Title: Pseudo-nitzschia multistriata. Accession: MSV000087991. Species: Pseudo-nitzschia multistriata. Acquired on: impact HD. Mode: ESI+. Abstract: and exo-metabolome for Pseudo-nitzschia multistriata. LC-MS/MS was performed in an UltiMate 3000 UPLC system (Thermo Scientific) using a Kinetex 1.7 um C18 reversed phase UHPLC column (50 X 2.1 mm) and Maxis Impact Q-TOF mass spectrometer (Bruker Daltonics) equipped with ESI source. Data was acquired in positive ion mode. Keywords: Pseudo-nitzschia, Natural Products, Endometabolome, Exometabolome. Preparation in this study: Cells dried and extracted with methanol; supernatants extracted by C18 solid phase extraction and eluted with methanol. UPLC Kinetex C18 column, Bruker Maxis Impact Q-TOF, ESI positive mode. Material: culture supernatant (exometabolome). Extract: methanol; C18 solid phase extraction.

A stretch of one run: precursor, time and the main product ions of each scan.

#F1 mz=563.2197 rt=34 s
110.0322:38 122.0341:11 123.0420:84 124.0498:100 125.0528:9 144.0132:5 167.0625:5 221.1163:23 233.0628:5 249.1126:6 253.0911:26 254.0980:8 263.0773:16 264.0844:21 265.0908:11 281.0881:15 282.0965:10 283.1046:18 442.1500:5 545.2085:9 563.2211:29

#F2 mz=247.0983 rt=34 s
80.9996:13 106.0249:12 121.0381:5 122.0333:16 123.0422:40 124.0482:6 133.0402:18 134.0324:11 136.0779:6 144.0099:4 146.0371:5 147.0567:6 148.0555:3 150.0703:5 159.0472:11 160.0560:60 161.0401:35 162.0448:4 172.0593:5 173.0664:10 174.0734:87 175.0725:12 176.0749:9 178.0689:8 184.0590:11 187.0461:6 189.0854:4 200.0560:5 202.0719:87 203.0745:12 204.0810:4 219.1002:41 221.1167:4 247.0986:100

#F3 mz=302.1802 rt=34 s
81.0248:9 84.0359:8 102.0502:100 103.0526:4 110.0321:13 123.0414:31 123.0794:44 124.0493:18 124.0828:4 128.0714:11 144.0140:6 302.1818:20

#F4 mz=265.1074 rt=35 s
80.9982:20 110.0320:6 114.9827:9 122.0343:69 123.0413:84 124.0477:6 139.0632:30 147.0460:12 149.0489:9 163.0685:6 164.0764:4 167.0624:36 174.0751:10 178.0013:4 191.0224:10 195.0326:6 199.0710:24 200.0772:5 220.0703:6 222.0465:9 231.0492:10 232.0562:46 233.0611:14 245.0623:8 263.0774:100

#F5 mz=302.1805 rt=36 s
81.0247:12 84.0357:8 95.0431:7 102.0504:100 103.0529:6 110.0318:9 123.0421:31 123.0796:31 124.0491:11 128.0708:8 302.1805:20

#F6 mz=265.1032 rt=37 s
80.9997:13 110.0320:5 114.9824:8 122.0337:57 123.0418:94 124.0465:10 134.0338:6 139.0649:8 144.0145:5 147.0455:16 148.0553:6 149.0486:9 150.0707:4 163.0708:10 164.0730:4 167.0617:13 173.0502:8 174.0746:7 189.0869:6 191.0228:7 199.0719:21 200.0768:9 212.0811:4 222.0467:13 231.0466:8 232.0558:27 233.0628:9 237.0970:7 245.0649:6 263.0771:100

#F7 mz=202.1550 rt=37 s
80.9999:8 81.0239:9 84.0353:5 84.9805:5 93.0271:6 96.0386:28 97.0227:6 97.0423:5 101.0181:5 102.0503:67 108.0406:8 114.0524:12 119.0475:6 121.9306:36 122.0265:5 123.0438:5 123.0789:7 128.0703:9 129.0323:6 135.0257:6 136.0369:5 136.9893:6 141.0756:5 143.0396:10 144.0442:5 145.0069:4 145.0416:4 146.0884:6 150.9381:7 152.0724:5 156.1433:5 176.9513:5 184.0697:8 200.0547:5 200.1016:100 202.1553:9

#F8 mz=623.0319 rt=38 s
287.9293:4 289.9270:5 291.9224:4 331.9411:9 333.9367:4 351.9478:7 353.9456:5 393.9613:16 413.9687:12 415.9663:11 455.9811:15 457.9751:4 475.9876:18 477.9836:34 478.9840:5 540.0031:85 541.0053:11 558.0155:28 623.0319:100

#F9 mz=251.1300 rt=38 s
80.9989:16 122.0340:24 123.0417:75 124.0486:13 136.0760:7 179.0220:5 210.0454:5 223.1319:14 249.1750:100 251.1311:7

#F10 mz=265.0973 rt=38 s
80.9991:13 110.0305:4 122.0337:62 123.0420:85 124.0490:8 126.0004:4 139.0623:10 144.0159:5 149.0529:4 163.0668:17 167.0624:12 174.0745:7 191.0248:5 199.0709:4 220.0678:10 232.0558:21 233.0621:11 237.0957:6 245.0656:7 249.1138:4 263.0774:100 263.1211:5

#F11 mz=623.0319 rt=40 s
287.9308:4 289.9261:5 331.9394:9 351.9480:7 353.9443:5 393.9609:19 413.9681:12 415.9628:12 455.9809:16 457.9777:6 475.9870:18 477.9836:33 478.9818:5 540.0031:95 541.0047:11 558.0139:29 559.0202:4 623.0322:100

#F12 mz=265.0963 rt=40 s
80.9992:16 107.0201:5 115.0060:4 122.0340:49 123.0421:100 124.0470:8 133.0422:4 144.0132:6 146.0371:4 147.0453:10 149.0520:4 163.0668:7 164.0722:4 167.0639:4 174.0713:9 175.0740:4 184.0555:5 185.0677:4 189.0853:4 199.0699:8 219.0980:5 220.0632:5 222.0455:4 232.0558:13 233.0655:7 237.0949:6 263.0765:36 265.0941:7

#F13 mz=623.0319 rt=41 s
269.9193:4 287.9309:4 289.9260:7 329.9442:4 331.9406:12 351.9455:8 393.9601:22 395.9582:4 413.9670:14 415.9647:14 455.9803:17 457.9763:6 475.9874:25 477.9836:37 478.9864:4 540.0032:94 541.0066:10 558.0141:35 559.0175:4 623.0322:100

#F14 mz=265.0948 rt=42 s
80.9991:12 82.0062:6 105.0282:5 110.0319:5 122.0336:52 123.0414:100 124.0487:12 126.0021:6 132.0457:5 136.0483:5 139.0616:6 147.0448:4 149.0524:5 165.0478:8 167.0641:5 174.0715:7 185.0682:8 191.1016:7 199.0742:7 209.1166:9 220.0670:6 232.0558:5 237.0975:5 263.0791:22 265.0935:12

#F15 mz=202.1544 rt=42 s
81.0244:12 85.0144:5 91.0095:8 94.0228:11 96.0386:30 97.0231:7 97.0447:4 98.9331:5 102.0502:34 114.0521:8 121.9287:16 122.0305:5 126.0582:4 127.0345:6 128.0689:5 131.9269:5 136.9186:7 154.0546:4 156.0496:4 158.0669:4 184.0748:5 194.9648:5 200.0514:4 200.1014:100 202.1556:12

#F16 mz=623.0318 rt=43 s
287.9317:4 289.9270:6 331.9410:10 351.9496:7 353.9428:5 373.9535:4 393.9608:16 395.9579:4 413.9689:11 415.9646:14 455.9815:17 457.9766:6 475.9874:22 477.9844:35 478.9826:5 540.0026:92 541.0059:10 558.0140:31 623.0319:100

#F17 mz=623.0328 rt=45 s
289.9268:6 290.9123:4 331.9402:10 351.9477:8 353.9441:4 393.9601:19 395.9570:5 413.9699:10 415.9644:13 455.9804:19 457.9753:5 475.9873:21 477.9843:37 540.0035:94 541.0069:11 558.0146:30 559.0165:4 623.0313:100

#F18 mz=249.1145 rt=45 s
82.0069:6 122.0341:10 123.0421:100 124.0456:6 162.0708:5 210.0461:6 247.0981:4 249.1156:7

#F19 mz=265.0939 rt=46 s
80.9986:10 122.0341:42 123.0419:100 124.0464:11 144.0139:5 145.0700:4 149.0576:4 150.0562:4 163.0670:5 165.0472:7 174.0737:13 177.0209:4 186.0735:4 191.1027:5 220.0674:9 237.0958:6 263.0805:13 265.0927:11

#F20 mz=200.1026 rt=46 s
69.0224:7 79.0095:7 80.0034:4 81.0251:7 82.0192:7 84.0366:7 85.0178:5 86.0140:4 90.9028:4 91.0007:4 94.0184:4 96.0378:17 97.0245:11 102.0506:35 106.0256:9 108.9211:4 114.0497:4 118.9045:6 122.0219:7 123.0449:5 128.0234:5 132.0303:6 133.9197:4 134.9247:4 135.0475:4 138.9222:4 140.9257:4 148.9444:6 150.9412:4 151.9380:7 156.0467:7 159.0371:4 159.0542:4 159.9112:4 174.9473:8 200.1023:100

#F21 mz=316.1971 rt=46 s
81.0250:9 95.0443:5 99.0019:5 100.0353:10 102.0503:100 115.0017:12 116.0298:4 123.0425:5 123.0806:15 124.0499:4 128.0714:15 132.0086:6 137.0509:4 149.0282:11 150.0563:4 157.0535:16 163.0782:5 164.9513:4 180.1182:5 181.0503:5 189.0780:5 193.0701:5 197.0780:6 198.1220:10 212.1176:4 223.9459:5 253.0831:4 314.1673:6 316.1961:17

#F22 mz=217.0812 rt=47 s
95.0072:5 105.0294:4 120.9719:5 123.0419:6 124.0771:7 133.0286:5 142.0887:100 143.0923:9 150.0603:5 150.9367:7 168.0729:5 173.0428:4 202.0486:4 203.0540:11 217.0818:15

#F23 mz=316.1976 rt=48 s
81.0226:11 84.0379:6 93.0266:9 95.0448:10 98.0187:6 102.0503:100 103.0539:7 105.0288:7 115.0002:28 123.0429:7 123.0790:44 128.0700:6 132.0073:17 133.0267:6 138.0584:13 141.0719:6 144.0138:9 146.9416:6 149.0286:10 157.0526:22 161.0657:6 163.0516:6 167.0085:6 173.0679:6 181.0439:6 186.9742:6 190.0610:6 198.1238:12 205.0994:7 211.0813:8 219.0605:7 274.1384:6 282.1155:8 299.1736:6 314.1523:7 316.1989:15

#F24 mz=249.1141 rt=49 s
81.0000:5 82.0072:5 122.0342:11 123.0417:100 162.0724:6 179.0206:4 210.0455:12 249.1141:4

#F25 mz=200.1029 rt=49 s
79.0065:5 81.0239:22 84.0359:4 91.0091:4 94.0229:3 95.0447:8 96.0386:22 97.0226:10 102.0500:14 105.0298:5 106.0274:9 108.0403:3 109.0236:4 114.0507:6 118.9768:3 120.0420:4 123.0767:4 124.9797:3 132.9267:5 136.0810:4 148.9436:6 150.0619:3 150.9369:6 174.9445:5 176.9542:4 184.0495:3 198.0905:3 200.1031:100

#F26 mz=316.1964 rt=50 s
81.0234:19 84.0373:7 95.0445:6 99.0019:7 102.0501:100 103.0524:5 104.9919:7 107.0435:6 112.9913:6 114.9999:18 123.0428:19 123.0802:33 124.0847:11 125.0244:8 128.0713:11 132.0110:9 134.0445:8 140.0382:6 141.0809:5 144.0133:14 144.0447:5 146.9413:5 152.0423:7 154.0573:5 157.0531:22 159.0340:7 179.0158:5 181.0720:6 182.0613:5 189.0759:5 192.1105:5 197.0766:6 198.1245:8 210.1010:5 314.1406:6 316.1964:23

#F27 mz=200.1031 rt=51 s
84.0358:4 91.0099:6 95.0425:3 96.0383:33 97.0241:9 98.0188:4 99.0582:3 102.0499:26 105.0032:3 108.0402:7 114.0529:10 123.0364:3 132.0313:3 135.0176:3 136.9176:3 136.9915:4 140.0137:3 142.0163:3 147.0339:4 148.9505:4 149.9542:3 152.0762:5 160.0359:3 170.0341:5 174.9542:7 176.9520:11 181.0603:3 182.0912:4 184.0472:3 194.9644:5 200.1021:100

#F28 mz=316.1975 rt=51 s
81.0233:10 84.0360:6 95.0430:5 102.0504:100 110.0345:5 111.0178:4 114.9984:8 123.0419:9 123.0795:23 124.0832:4 128.0700:10 132.0083:9 133.0113:7 135.0497:4 144.0157:5 145.0194:4 146.9434:4 149.0261:11 157.0525:15 168.0312:5 180.0457:4 181.0637:4 197.0827:5 247.9893:4 254.0940:5 263.0839:5 314.1324:7 316.1935:19

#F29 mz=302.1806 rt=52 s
81.0242:12 84.0355:9 102.0503:100 103.0542:4 123.0799:39 128.0707:9 302.1806:16

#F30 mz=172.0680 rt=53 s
68.0034:5 70.0168:3 78.9495:6 80.0025:3 82.0212:3 86.0152:6 90.9053:2 91.0102:9 92.0050:3 95.0065:3 95.0437:7 96.9644:3 104.0103:3 105.0300:5 106.0238:4 112.0382:3 113.0223:4 114.0531:5 115.0190:3 120.0422:3 120.9706:3 123.0415:8 124.0414:4 128.0137:7 131.9380:4 138.9843:19 143.0387:2 144.0448:5 154.0557:3 155.0289:18 170.0885:26 172.0673:100
